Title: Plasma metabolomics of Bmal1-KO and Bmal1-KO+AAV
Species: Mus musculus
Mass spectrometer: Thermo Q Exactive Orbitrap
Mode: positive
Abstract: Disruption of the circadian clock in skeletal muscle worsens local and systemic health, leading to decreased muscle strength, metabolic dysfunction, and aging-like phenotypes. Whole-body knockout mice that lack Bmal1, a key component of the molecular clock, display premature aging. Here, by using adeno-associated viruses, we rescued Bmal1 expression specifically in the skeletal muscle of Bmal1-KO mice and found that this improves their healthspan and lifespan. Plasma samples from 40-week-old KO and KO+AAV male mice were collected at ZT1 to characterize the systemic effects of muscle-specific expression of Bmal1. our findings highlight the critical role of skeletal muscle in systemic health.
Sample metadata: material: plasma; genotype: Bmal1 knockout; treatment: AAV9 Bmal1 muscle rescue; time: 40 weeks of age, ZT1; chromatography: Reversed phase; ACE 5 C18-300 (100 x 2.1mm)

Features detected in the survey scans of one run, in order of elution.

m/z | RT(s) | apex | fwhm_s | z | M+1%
217.106 | 11 | 2.9e5 | 36 | - | -
153.091 | 11 | 2.7e5 | 34 | - | -
157.122 | 11 | 2.4e5 | 34 | 1 | 11
151.111 | 11 | 1.9e5 | 35 | - | -
169.122 | 11 | 1.9e5 | 35 | - | -
153.054 | 11 | 1.8e5 | 21 | - | -
113.096 | 11 | 1.8e5 | 35 | - | -
183.101 | 11 | 1.7e5 | 36 | 1 | 11
148.039 | 11 | 1.6e5 | 31 | - | -
135.101 | 11 | 1.6e5 | 35 | - | -
148.018 | 11 | 1.6e5 | 28 | - | -
117.055 | 11 | 1.5e5 | 34 | - | -
235.168 | 11 | 1.5e5 | 36 | 1 | 16
137.060 | 11 | 1.4e5 | 34 | - | -
215.164 | 11 | 1.3e5 | 33 | 1 | 21
253.179 | 11 | 1.3e5 | 35 | - | -
136.021 | 11 | 1.2e5 | 36 | - | -
171.100 | 11 | 1.2e5 | 33 | - | -
121.101 | 11 | 1.1e5 | 34 | - | -
130.008 | 11 | 3.9e5 | 29 | - | -
122.019 | 11 | 1.2e5 | 31 | - | -
116.053 | 12 | 4.8e5 | 29 | - | -
123.117 | 12 | 1.9e5 | 35 | - | -
103.039 | 12 | 2.1e5 | 34 | - | -
167.106 | 12 | 1.3e5 | 37 | - | -
139.075 | 12 | 1.1e5 | 35 | - | -
207.174 | 12 | 1.1e5 | 33 | - | -
141.127 | 12 | 1.0e5 | 36 | - | -
123.044 | 12 | 9.1e5 | 29 | 1 | 8
163.964 | 12 | 2.1e5 | 28 | - | -
125.060 | 12 | 1.8e5 | 34 | - | -
107.951 | 12 | 1.4e5 | 30 | - | -
146.961 | 12 | 1.4e5 | 31 | - | -
111.044 | 12 | 1.2e5 | 35 | - | -
115.039 | 13 | 1.1e5 | 33 | - | -
144.956 | 13 | 3.0e5 | 30 | - | -
105.034 | 13 | 1.4e5 | 34 | - | -
91.055 | 14 | 2.9e5 | 31 | - | -
145.122 | 14 | 2.9e5 | 33 | 1 | 10
89.060 | 14 | 2.4e5 | 32 | - | -
129.127 | 14 | 1.8e5 | 34 | - | -
95.086 | 14 | 1.2e5 | 35 | - | -
117.091 | 15 | 2.5e5 | 31 | - | -
139.039 | 15 | 1.6e5 | 34 | - | -
157.974 | 15 | 1.2e5 | 29 | - | -
103.076 | 16 | 2.3e5 | 29 | - | -
159.138 | 16 | 1.4e5 | 30 | - | -
131.106 | 16 | 1.2e5 | 30 | - | -
97.008 | 18 | 1.3e5 | 23 | - | -
163.111 | 18 | 2.7e5 | 33 | - | -
135.945 | 19 | 2.6e5 | 28 | - | -
153.955 | 19 | 1.1e5 | 25 | - | -
163.940 | 19 | 1.1e5 | 27 | - | -
162.967 | 19 | 3.5e5 | 28 | - | -
83.086 | 19 | 1.0e5 | 34 | - | -
223.063 | 20 | 1.1e5 | 31 | - | -
125.002 | 26 | 1.3e5 | 23 | - | -
106.992 | 31 | 1.1e5 | 23 | - | -
139.982 | 33 | 2.8e5 | 31 | - | -
156.042 | 35 | 7.0e5 | 31 | - | -
146.165 | 36 | 3.3e5 | 6 | 1 | 9
84.081 | 36 | 5.2e5 | 30 | - | -
137.132 | 37 | 1.2e5 | 33 | - | -
97.029 | 37 | 3.2e5 | 31 | - | -
100.029 | 37 | 1.3e5 | 2 | - | -
166.986 | 37 | 1.4e5 | 4 | - | -
163.002 | 37 | 1.3e5 | 3 | - | -
106.539 | 37 | 1.1e5 | 4 | - | -
107.049 | 38 | 6.2e5 | 32 | - | -
219.174 | 38 | 4.4e5 | 35 | - | -
114.091 | 38 | 3.9e5 | 36 | - | -
97.534 | 38 | 3.1e5 | 3 | - | -
174.991 | 38 | 1.3e5 | 4 | - | -
135.080 | 38 | 1.1e5 | 36 | - | -
71.030 | 38 | 4.2e5 | 4 | - | -
147.025 | 38 | 4.1e5 | 3 | - | -
88.521 | 38 | 2.3e5 | 4 | - | -
125.011 | 38 | 2.1e5 | 3 | - | -
175.026 | 38 | 1.5e5 | 4 | - | -
107.008 | 38 | 1.5e5 | 3 | - | -
152.009 | 38 | 1.2e5 | 4 | - | -
71.050 | 38 | 1.2e5 | 5 | - | -
148.027 | 38 | 5.8e5 | 4 | - | -
84.081 | 38 | 5.2e5 | 4 | - | -
100.033 | 38 | 4.5e5 | 5 | - | -
88.525 | 38 | 3.4e5 | 4 | - | -
169.045 | 38 | 3.3e5 | 4 | - | -
82.023 | 38 | 2.8e5 | 3 | - | -
145.034 | 38 | 2.5e5 | 4 | - | -
84.012 | 38 | 2.4e5 | 4 | - | -
79.517 | 38 | 2.0e5 | 3 | - | -
80.016 | 38 | 2.0e5 | 3 | - | -
190.002 | 38 | 1.5e5 | 3 | - | -
81.070 | 38 | 1.3e5 | 35 | - | -
182.961 | 38 | 1.3e5 | 4 | - | -
177.024 | 38 | 1.2e5 | 4 | - | -
187.081 | 38 | 1.1e5 | 3 | - | -
223.988 | 38 | 4.8e5 | 3 | 1 | 24
106.963 | 38 | 1.7e5 | 3 | - | -
84.038 | 38 | 1.5e5 | 2 | - | -
124.024 | 38 | 1.4e5 | 3 | - | -
115.495 | 38 | 1.3e5 | 3 | - | -
80.020 | 38 | 1.1e5 | 2 | - | -
244.946 | 38 | 1.1e5 | 3 | - | -
126.989 | 38 | 9.7e5 | 3 | - | -
171.991 | 38 | 8.0e5 | 4 | - | -
73.532 | 38 | 6.2e5 | 3 | - | -
131.019 | 38 | 5.2e5 | 3 | - | -
116.985 | 38 | 3.3e5 | 3 | - | -
243.000 | 38 | 3.1e5 | 3 | - | -
88.953 | 38 | 2.7e5 | 3 | - | -
261.004 | 38 | 2.6e5 | 3 | - | -
72.010 | 38 | 2.5e5 | 3 | - | -
101.026 | 38 | 1.9e5 | 3 | - | -
91.543 | 38 | 1.9e5 | 3 | - | -
159.013 | 38 | 1.7e5 | 4 | - | -
146.996 | 38 | 1.4e5 | 4 | - | -
87.526 | 38 | 1.3e5 | 4 | - | -
92.523 | 38 | 7.4e5 | 3 | - | -
371.100 | 38 | 3.0e5 | 32 | 1 | 41
70.980 | 38 | 2.1e5 | 3 | - | -
201.973 | 38 | 1.8e5 | 3 | - | -
89.545 | 38 | 1.5e5 | 3 | - | -
161.011 | 38 | 1.4e5 | 4 | - | -
103.521 | 38 | 1.1e5 | 4 | - | -
149.029 | 38 | 1.1e5 | 3 | - | -
170.040 | 38 | 1.0e5 | 3 | - | -
81.015 | 39 | 7.0e5 | 3 | - | -
129.979 | 39 | 6.3e5 | 3 | - | -
144.992 | 39 | 3.8e5 | 3 | - | -
91.054 | 39 | 3.7e5 | 3 | - | -
91.025 | 39 | 3.4e5 | 3 | - | -
99.044 | 39 | 2.6e5 | 2 | - | -
102.022 | 39 | 2.5e5 | 3 | - | -
97.992 | 39 | 2.4e5 | 3 | - | -
127.003 | 39 | 1.8e5 | 3 | - | -
109.065 | 39 | 1.1e5 | 35 | - | -
97.101 | 39 | 1.1e5 | 33 | - | -
234.960 | 39 | 7.6e5 | 4 | - | -
200.972 | 39 | 6.8e5 | 3 | - | -
220.980 | 39 | 6.1e5 | 3 | 1 | 14
219.984 | 39 | 5.9e5 | 3 | - | -
158.011 | 39 | 5.5e5 | 3 | - | -
136.008 | 39 | 5.3e5 | 3 | - | -
157.014 | 39 | 4.7e5 | 3 | 1 | 11
70.515 | 39 | 3.8e5 | 3 | - | -
94.045 | 39 | 3.3e5 | 3 | 1 | 10
243.996 | 39 | 3.1e5 | 3 | - | -
86.026 | 39 | 2.7e5 | 3 | - | -
91.524 | 39 | 2.5e5 | 3 | - | -
118.035 | 39 | 2.4e5 | 3 | - | -
93.016 | 39 | 2.3e5 | 3 | - | -
124.500 | 39 | 2.3e5 | 3 | - | -
153.006 | 39 | 2.3e5 | 2 | - | -
73.065 | 39 | 2.2e5 | 8 | - | -
90.020 | 39 | 2.0e5 | 4 | - | -
101.528 | 39 | 1.9e5 | 4 | - | -
147.989 | 39 | 1.9e5 | 3 | - | -
202.969 | 39 | 1.9e5 | 3 | - | -
89.108 | 39 | 1.7e5 | 3 | - | -
176.022 | 39 | 1.6e5 | 4 | - | -
132.021 | 39 | 1.2e5 | 3 | - | -
104.524 | 39 | 1.1e5 | 1 | - | -
165.051 | 39 | 1.0e5 | 3 | - | -
102.034 | 39 | 7.3e5 | 3 | - | -
232.927 | 39 | 6.7e5 | 3 | - | -
239.966 | 39 | 5.5e5 | 3 | 1 | 20
142.035 | 39 | 3.6e5 | 4 | - | -
162.007 | 39 | 2.8e5 | 4 | - | -
255.943 | 39 | 1.4e5 | 3 | - | -
111.039 | 39 | 1.2e5 | 1 | - | -
257.976 | 39 | 3.4e5 | 3 | - | -
129.052 | 39 | 3.2e5 | 9 | 1 | 10
116.071 | 39 | 2.6e5 | 2 | - | -
239.088 | 39 | 2.0e5 | 5 | - | -
346.907 | 39 | 1.5e5 | 2 | - | -
330.930 | 39 | 1.2e5 | 2 | - | -
214.917 | 39 | 9.3e5 | 3 | - | -
198.939 | 39 | 6.1e5 | 3 | - | -
157.083 | 39 | 3.8e5 | 5 | - | -
328.896 | 39 | 1.9e5 | 3 | - | -
235.961 | 39 | 1.3e5 | 3 | - | -
250.938 | 39 | 1.2e5 | 2 | - | -
236.958 | 39 | 1.1e5 | 3 | - | -
147.112 | 40 | 7.8e5 | 2 | - | -
130.086 | 40 | 2.2e5 | 2 | - | -
266.927 | 40 | 5.1e5 | 1 | 1 | 15
282.904 | 40 | 3.7e5 | 1 | - | -
269.961 | 40 | 1.3e5 | 1 | - | -
270.957 | 40 | 1.1e5 | 1 | - | -
334.913 | 40 | 5.8e5 | 1 | 1 | 19
170.957 | 40 | 4.3e5 | 2 | - | -
284.937 | 40 | 3.7e5 | 1 | 1 | 18
350.891 | 40 | 3.7e5 | 1 | - | -
402.901 | 40 | 3.5e5 | 1 | 1 | 25
268.960 | 40 | 3.5e5 | 1 | - | -
318.936 | 40 | 2.8e5 | 1 | 1 | 32
470.888 | 40 | 2.5e5 | 1 | 1 | 22
418.877 | 40 | 2.2e5 | 1 | - | -
136.969 | 40 | 1.9e5 | 2 | - | -
